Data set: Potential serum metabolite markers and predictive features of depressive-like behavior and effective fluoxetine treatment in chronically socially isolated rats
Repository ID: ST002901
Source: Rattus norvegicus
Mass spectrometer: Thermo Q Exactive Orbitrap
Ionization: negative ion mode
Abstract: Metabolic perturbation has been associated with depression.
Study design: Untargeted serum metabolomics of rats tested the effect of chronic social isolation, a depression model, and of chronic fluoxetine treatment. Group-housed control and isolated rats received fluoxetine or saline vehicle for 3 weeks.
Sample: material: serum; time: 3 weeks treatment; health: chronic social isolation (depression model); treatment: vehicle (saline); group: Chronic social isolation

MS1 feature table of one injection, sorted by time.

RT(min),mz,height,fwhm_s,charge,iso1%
4.02,260.0231,3.1e4,26,-,-
4.02,637.3953,2.8e4,19,1,47
4.02,276.0772,2.5e4,33,-,-
4.02,305.0684,1.8e4,26,-,-
4.02,242.9966,1.6e4,19,-,-
4.02,231.0684,1.6e4,36,-,-
4.02,244.0510,1.4e4,29,-,-
4.02,116.9222,1.3e4,39,-,-
4.02,237.0368,1.1e4,20,-,-
4.02,291.0889,1.1e4,20,-,-
4.02,502.2207,9.4e3,13,-,-
4.08,239.9974,3.9e5,16,1,8
4.08,241.8992,3.0e5,16,-,-
4.08,62.9852,1.4e5,16,-,-
4.08,243.8992,1.3e5,16,-,-
4.08,115.9220,1.2e5,56,-,-
4.08,161.9146,1.0e5,13,-,-
4.08,160.0414,9.3e4,23,-,-
4.08,286.1407,7.9e4,16,1,14
4.08,162.9409,5.8e4,19,-,-
4.08,195.9065,5.1e4,16,-,-
4.08,408.1507,5.0e4,19,-,-
4.08,245.8947,4.9e4,19,-,-
4.08,240.9024,4.4e4,16,-,-
4.08,260.0021,4.3e4,16,-,-
4.08,103.9213,4.1e4,16,-,-
4.08,299.0527,4.1e4,16,-,-
4.08,358.0776,3.8e4,13,-,-
4.08,186.9066,2.6e4,19,-,-
4.08,378.0320,2.6e4,20,-,-
4.08,239.0523,2.4e4,20,-,-
4.08,642.3863,2.2e4,16,1,56
4.08,277.0560,2.2e4,16,-,-
4.08,231.9437,2.1e4,19,-,-
4.08,298.0779,2.1e4,19,-,-
4.08,180.0128,1.5e4,13,-,-
4.08,288.9747,1.5e4,16,-,-
4.08,349.1361,1.3e4,13,-,-
4.08,249.8488,1.2e4,13,-,-
4.08,292.0862,1.1e4,29,-,-
4.13,220.0466,3.6e5,16,1,7
4.13,275.0165,1.4e5,20,-,-
4.13,346.0778,1.2e5,13,-,-
4.13,361.0629,9.0e4,20,1,17
4.13,248.9218,5.6e4,26,-,-
4.13,250.0755,5.3e4,16,-,-
4.13,181.9960,4.8e4,13,-,-
4.13,242.0342,4.6e4,13,-,-
4.13,157.0154,4.0e4,46,-,-
4.13,255.0181,3.4e4,13,-,-
4.13,283.0418,3.0e4,10,-,-
4.13,225.0443,2.5e4,23,-,-
4.13,306.1015,2.3e4,36,-,-
4.13,291.0178,2.2e4,13,-,-
4.13,341.0813,1.9e4,20,-,-
4.13,255.9925,1.9e4,16,-,-
4.13,468.2083,1.8e4,16,-,-
4.13,333.0634,1.5e4,16,-,-
4.13,176.0031,1.5e4,20,-,-
4.13,154.0156,1.5e4,33,-,-
4.13,145.9247,1.4e4,29,-,-
4.13,419.2570,1.2e4,23,-,-
4.13,150.9925,1.2e4,96,-,-
4.13,277.0123,1.1e4,16,-,-
4.13,124.0164,8.7e3,26,-,-
4.13,136.0163,7.2e3,26,-,-
4.19,241.9769,8.4e4,13,-,-
4.19,214.8806,7.2e4,26,-,-
4.19,583.2671,5.9e4,23,1,38
4.19,296.9797,5.1e4,13,-,-
4.19,463.1123,4.0e4,13,1,29
4.19,343.9693,2.9e4,16,-,-
4.19,333.0286,2.7e4,13,-,-
4.19,375.0865,1.9e4,20,-,-
4.19,366.0676,1.7e4,20,-,-
4.19,318.0636,1.5e4,30,-,-
4.24,142.0520,4.5e5,13,1,8
4.24,283.0822,1.7e5,16,-,-
4.24,179.0358,1.5e5,23,1,11
4.24,135.0464,1.3e5,23,1,7
4.24,347.0376,8.9e4,20,-,-
4.24,609.3650,6.9e4,16,1,36
4.24,186.0416,6.3e4,20,-,-
4.24,258.0080,4.9e4,16,-,-
4.24,249.0365,4.5e4,20,-,-
4.24,172.0624,3.3e4,26,-,-
4.24,380.1748,2.2e4,76,-,-
4.24,446.1222,2.1e4,20,-,-
4.24,758.2902,1.8e4,16,-,-
4.24,415.2250,1.6e4,23,-,-
4.24,378.1593,1.5e4,26,-,-
4.24,84.9911,1.3e4,96,-,-
4.30,185.0229,2.0e5,13,-,-
4.30,133.0518,1.1e5,16,-,-
4.30,303.0720,7.3e4,20,1,13
4.30,322.1328,5.9e4,17,-,-
4.30,151.0081,5.6e4,13,-,-
4.30,187.0200,5.5e4,17,-,-
4.30,239.0775,4.3e4,26,-,-
4.30,173.9874,3.8e4,17,-,-
4.30,100.0413,3.6e4,20,-,-
4.30,119.9483,3.0e4,17,-,-
4.30,198.0415,2.3e4,13,-,-
4.30,391.2254,2.0e4,23,-,-
4.30,498.2516,1.7e4,13,-,-
4.30,92.9286,1.7e4,13,-,-
4.30,273.0422,1.6e4,30,-,-
4.30,215.0679,1.6e4,16,-,-
4.30,220.9767,1.5e4,13,-,-
4.30,204.0129,9.6e3,13,-,-
4.30,174.0027,8.9e3,13,-,-
4.30,308.9341,7.9e3,26,-,-
4.30,361.1505,7.2e3,26,-,-
4.35,512.2685,1.4e5,17,1,29
4.35,314.0816,1.3e5,16,-,-
4.35,140.9698,4.6e4,13,-,-
4.35,341.1173,2.7e4,20,-,-
4.35,218.9971,2.7e4,16,-,-
4.35,556.2484,2.3e4,13,-,-
4.35,507.2236,1.5e4,13,-,-
4.35,94.9257,1.5e4,13,-,-
4.35,297.0911,1.5e4,13,-,-
4.35,463.0939,1.4e4,26,-,-
4.35,124.0416,1.2e4,43,-,-
4.35,102.9580,1.2e4,16,-,-
4.35,245.0932,1.1e4,13,-,-
4.35,392.0478,1.0e4,20,-,-
4.35,124.5755,9.2e3,13,-,-
4.41,142.0521,3.8e5,20,1,9
4.41,251.0861,2.3e5,16,1,11
4.41,398.1011,2.0e5,20,1,19
4.41,155.0031,1.9e5,16,1,9
4.41,461.0968,5.8e4,30,-,-
4.41,377.1454,5.4e4,16,-,-
4.41,231.0987,5.3e4,20,-,-
4.41,716.2788,4.5e4,13,-,-
4.41,405.2132,4.2e4,26,1,22
4.41,195.0603,4.0e4,16,-,-
4.41,317.0696,3.8e4,16,-,-
4.41,140.0114,3.8e4,20,-,-
4.41,245.1143,3.7e4,13,-,-
4.41,166.0518,3.6e4,53,-,-
4.41,287.0630,3.5e4,13,-,-
4.41,434.0777,2.5e4,20,-,-
4.41,238.9636,2.1e4,13,-,-
4.41,436.0748,1.9e4,13,-,-
4.41,195.0339,1.4e4,56,-,-
4.41,496.1191,1.2e4,16,-,-
4.41,191.0205,1.0e4,23,-,-
4.41,343.1396,1.0e4,46,-,-
4.41,366.0416,9.1e3,20,-,-
4.41,80.9653,8.8e3,16,-,-
4.41,185.1191,8.6e3,49,-,-
4.46,227.9977,2.6e5,20,1,10
4.46,176.0573,2.3e5,16,1,8
4.46,390.0678,2.0e5,16,-,-
4.46,335.1347,8.9e4,20,1,18
4.46,246.0077,8.8e4,23,-,-
4.46,133.0518,8.1e4,13,-,-
4.46,297.1190,6.5e4,13,-,-
4.46,151.0411,4.4e4,20,-,-
4.46,287.0903,3.8e4,13,-,-
4.46,733.2814,2.1e4,16,-,-
4.46,682.0853,1.3e4,13,-,-
4.46,181.0186,1.1e4,20,-,-
4.46,833.5186,8.0e3,33,-,-
4.52,698.2792,1.5e5,10,-,-
4.52,711.3001,7.3e4,20,1,44
4.52,270.1094,5.5e4,16,-,-
4.52,363.0489,4.1e4,20,-,-
4.52,742.3055,2.9e4,10,-,-
4.52,464.0956,2.4e4,17,-,-
4.52,303.0179,1.8e4,26,-,-
4.52,365.0459,1.7e4,16,-,-
4.52,211.0288,1.4e4,30,-,-
4.52,193.8162,7.8e3,23,-,-
4.57,540.0815,2.7e5,16,1,27
4.57,79.9564,9.9e4,13,-,-
4.57,677.1054,7.8e4,16,1,38
4.57,188.9504,5.7e4,53,-,-
4.57,611.1113,4.2e4,30,1,42
4.57,267.0722,3.8e4,13,-,-
4.57,441.0069,2.8e4,13,-,-
4.57,581.3327,2.7e4,20,1,53
4.57,276.0180,2.5e4,27,-,-
4.57,548.1443,2.5e4,20,-,-
4.57,145.0153,2.0e4,26,-,-
4.57,187.0618,7.8e3,26,-,-
4.63,496.2736,3.7e5,30,1,30
4.63,654.2530,1.8e5,13,1,38
4.63,212.0114,1.4e5,16,-,-
4.63,162.8401,1.2e5,27,-,-
4.63,709.2839,1.0e5,20,1,44
4.63,212.0166,6.8e4,20,-,-
4.63,345.0551,3.9e4,16,-,-
4.63,80.9656,3.8e4,20,-,-
4.63,211.9209,3.7e4,23,-,-
4.63,483.1193,3.4e4,16,-,-
4.63,212.0872,3.2e4,20,-,-
4.63,167.8376,2.8e4,16,-,-
4.63,462.9676,2.8e4,27,-,-
4.63,327.0444,2.2e4,17,-,-
4.63,794.3427,2.2e4,20,-,-
4.63,715.2764,1.9e4,17,-,-
4.63,271.9577,1.7e4,30,-,-
4.63,399.0507,1.5e4,16,-,-
4.63,311.9275,1.4e4,16,-,-
4.63,201.0354,1.3e4,36,-,-
4.63,226.0573,1.2e4,73,-,-
4.63,131.0387,1.2e4,20,-,-
4.68,229.9765,3.2e5,20,1,7
4.68,134.8959,2.9e5,20,-,-
4.68,291.9590,2.9e5,20,1,11
4.68,442.0382,1.9e5,16,1,20
4.68,132.0466,1.8e5,20,-,-
4.68,655.0482,1.6e5,13,1,26
4.68,213.0023,1.5e5,27,-,-
4.68,160.8430,1.1e5,27,-,-
4.68,79.9567,1.1e5,23,-,-
4.68,79.9573,9.9e4,13,-,-
4.68,670.2476,7.1e4,13,-,-
4.68,279.9894,5.2e4,23,-,-
4.68,638.0213,4.2e4,13,-,-
4.68,164.8369,3.8e4,23,-,-
4.68,388.0346,3.6e4,20,-,-
4.68,470.0694,3.3e4,20,-,-
4.68,202.0413,3.2e4,40,-,-
4.68,205.0721,3.2e4,20,-,-
4.68,135.8958,2.7e4,23,-,-
4.68,409.0232,2.7e4,23,-,-
4.68,310.1156,2.2e4,13,-,-
4.68,278.0703,2.2e4,36,-,-
4.68,171.8324,1.9e4,17,-,-
4.68,150.0207,1.8e4,17,-,-
4.68,194.0829,1.6e4,134,-,-
4.68,618.2225,1.4e4,27,-,-
4.74,137.0366,1.9e5,10,1,16
4.74,203.0375,1.1e5,40,-,-
4.74,136.8927,6.8e4,23,-,-
4.74,129.0207,6.6e4,124,-,-
4.74,212.0195,4.4e4,20,-,-
4.74,152.0363,3.9e4,20,-,-
4.74,661.1099,3.6e4,13,-,-
4.74,169.8349,3.4e4,23,-,-
4.74,677.0300,3.3e4,17,-,-
4.74,445.0013,3.2e4,17,-,-
4.74,79.9550,2.9e4,30,-,-
4.74,115.0162,2.4e4,17,-,-
4.74,210.9946,2.3e4,20,-,-
4.74,398.9358,1.9e4,20,-,-
4.74,718.5217,1.8e4,23,-,-
4.74,255.8221,1.6e4,20,-,-
4.74,541.1599,1.5e4,13,-,-
4.74,372.2755,1.5e4,20,-,-
4.74,233.0476,1.5e4,40,-,-
4.74,211.9704,1.4e4,20,-,-
4.74,660.0045,1.3e4,13,-,-
4.74,191.9946,1.3e4,69,-,-
4.74,233.1547,1.0e4,63,-,-
4.74,322.0001,7.3e3,17,-,-
4.79,563.0546,3.0e5,13,1,27
4.79,446.9936,2.8e5,27,1,18
4.79,387.0503,5.8e4,17,-,-
4.79,269.9608,5.3e4,33,-,-
4.79,714.2743,3.9e4,20,-,-
4.79,108.0467,3.5e4,27,-,-
4.79,93.0466,3.0e4,13,-,-
4.79,431.0762,2.9e4,17,-,-
4.79,466.9831,1.7e4,17,-,-
4.79,239.0023,1.6e4,17,-,-
4.79,244.0285,1.5e4,17,-,-
4.79,329.1027,1.3e4,20,-,-
4.79,324.0158,1.3e4,17,-,-
4.79,731.2666,9.6e3,27,-,-
4.85,296.9796,1.2e5,20,-,-
4.85,299.0771,4.4e4,17,-,-
4.85,158.0469,2.2e4,20,-,-
4.85,554.3161,1.8e4,13,-,-
4.85,253.0928,1.2e4,43,-,-
4.85,341.0881,1.2e4,17,-,-
4.90,218.0674,1.6e5,17,-,-
4.90,130.0522,7.9e4,20,-,-
4.90,71.0139,6.8e4,27,-,-
4.90,199.0386,5.9e4,40,-,-
4.90,294.1017,5.8e4,20,-,-
4.90,206.0135,4.8e4,17,-,-
4.90,209.0674,4.7e4,40,-,-
4.90,157.0265,3.8e4,13,-,-
4.90,173.0575,3.7e4,17,-,-
4.90,246.9916,3.0e4,20,-,-
4.90,531.1503,2.2e4,20,-,-
4.90,293.1241,2.1e4,36,-,-
4.90,567.3180,1.8e4,17,-,-
4.90,375.1940,1.7e4,27,-,-
4.90,277.0829,1.6e4,13,-,-
4.90,358.9555,9.2e3,20,-,-
4.90,141.9249,8.6e3,96,-,-
4.96,134.0485,2.2e5,13,-,-
4.96,156.9645,1.7e5,20,-,-
4.96,259.0181,2.8e4,17,-,-
4.96,158.9603,1.4e4,17,-,-
4.96,109.0421,8.8e3,57,-,-
5.02,323.0706,1.0e5,20,1,12
5.02,553.3014,5.3e4,20,-,-
5.02,248.0776,3.5e4,20,-,-
5.02,220.9767,3.4e4,20,-,-
5.02,254.9999,3.4e4,20,-,-
5.02,386.0662,3.0e4,17,-,-
5.02,339.9592,2.5e4,13,-,-
5.02,189.9978,2.3e4,40,-,-
5.02,186.0418,2.2e4,47,-,-
5.02,439.1606,1.7e4,17,-,-
5.02,260.0021,1.6e4,30,-,-
5.02,255.0719,1.5e4,20,-,-
5.02,352.1434,1.3e4,17,-,-
5.02,305.0599,1.2e4,17,-,-
5.02,237.0622,1.2e4,17,-,-
5.02,408.0482,1.1e4,20,-,-
5.02,254.8723,1.1e4,20,-,-
5.07,185.0229,3.7e5,30,1,6
5.07,230.9972,2.8e5,23,1,9
5.07,195.0517,2.0e5,37,1,9
5.07,71.0139,1.3e5,17,-,-
5.07,188.0031,1.1e5,20,-,-
5.07,239.0775,8.3e4,20,-,-
5.07,176.0184,7.7e4,20,-,-
5.07,131.0362,7.6e4,23,-,-
5.07,113.0258,6.2e4,40,-,-
5.07,247.0632,5.6e4,37,-,-
5.07,212.0418,5.3e4,30,-,-
5.07,63.7466,4.3e4,20,-,-
5.07,115.0050,2.9e4,23,-,-
5.07,263.0580,2.3e4,34,-,-
5.07,156.0314,2.2e4,27,-,-
5.07,378.1589,1.8e4,37,-,-
5.07,162.0241,1.6e4,13,-,-
5.07,246.0668,1.4e4,30,-,-
5.07,112.0417,1.3e4,23,-,-
5.07,165.0315,1.3e4,197,-,-
5.07,531.8541,1.3e4,23,-,-
5.07,150.0499,1.1e4,34,-,-
5.07,232.0074,9.7e3,27,-,-
5.07,348.1122,9.6e3,20,-,-
5.07,174.0027,8.1e3,37,-,-
5.07,595.3847,8.1e3,17,-,-
5.13,89.0222,1.8e5,54,-,-
5.13,129.0571,1.7e5,37,-,-
5.13,200.0029,3.5e4,23,-,-
5.13,89.0339,2.4e4,37,-,-
5.13,162.9791,2.0e4,60,-,-
5.13,252.9787,1.9e4,17,-,-
5.13,146.9842,1.5e4,80,-,-
5.13,173.0077,1.3e4,44,-,-
5.13,333.0318,1.2e4,17,-,-
5.13,277.0736,9.3e3,27,-,-
5.13,168.9822,8.2e3,23,-,-
5.13,373.1137,7.9e3,13,-,-
5.13,94.9816,7.0e3,23,-,-
5.18,335.1097,1.4e5,13,1,12
5.18,146.9672,1.2e5,40,-,-
5.18,265.0828,9.8e4,17,-,-
5.18,250.0682,9.4e4,20,-,-
5.18,132.0315,8.3e4,27,-,-
5.18,458.0875,5.4e4,17,-,-
5.18,351.1045,5.1e4,20,-,-
5.18,145.0630,3.9e4,20,-,-
5.18,272.0500,3.4e4,20,-,-
5.18,433.1576,3.1e4,13,-,-
5.18,127.0526,2.3e4,20,-,-
5.18,223.0497,2.1e4,20,-,-
5.18,305.0336,2.0e4,20,-,-
5.18,507.2231,1.9e4,24,-,-
5.18,143.0837,1.8e4,13,-,-
5.18,365.1199,1.7e4,13,-,-
5.18,155.0474,1.7e4,13,-,-
5.18,167.0359,1.3e4,17,-,-
5.18,123.0465,1.2e4,13,-,-
5.18,421.1104,1.1e4,13,-,-
5.18,62.9853,1.1e4,30,-,-
5.18,369.0607,1.0e4,13,-,-
5.18,231.0878,1.0e4,30,-,-
5.18,325.0961,1.0e4,34,-,-
5.18,232.0831,9.2e3,20,-,-
5.18,185.1191,9.1e3,104,-,-
5.18,188.0703,7.4e3,17,-,-
5.24,245.1143,2.8e5,20,1,11
5.24,157.0283,2.7e5,17,-,-
5.24,167.0571,1.6e5,13,-,-
5.24,219.0686,1.5e5,17,-,-
5.24,66.0097,1.0e5,67,-,-
5.24,159.0254,8.2e4,17,-,-
5.24,235.0635,5.6e4,17,-,-
5.24,89.0026,4.3e4,30,-,-
5.24,218.0722,3.9e4,17,-,-
5.24,211.0829,3.5e4,23,-,-
5.24,125.0733,3.3e4,24,-,-
5.24,308.1098,2.8e4,24,-,-
5.24,269.1142,2.4e4,17,-,-
5.24,249.0791,1.3e4,13,-,-
5.24,137.9062,1.2e4,44,-,-
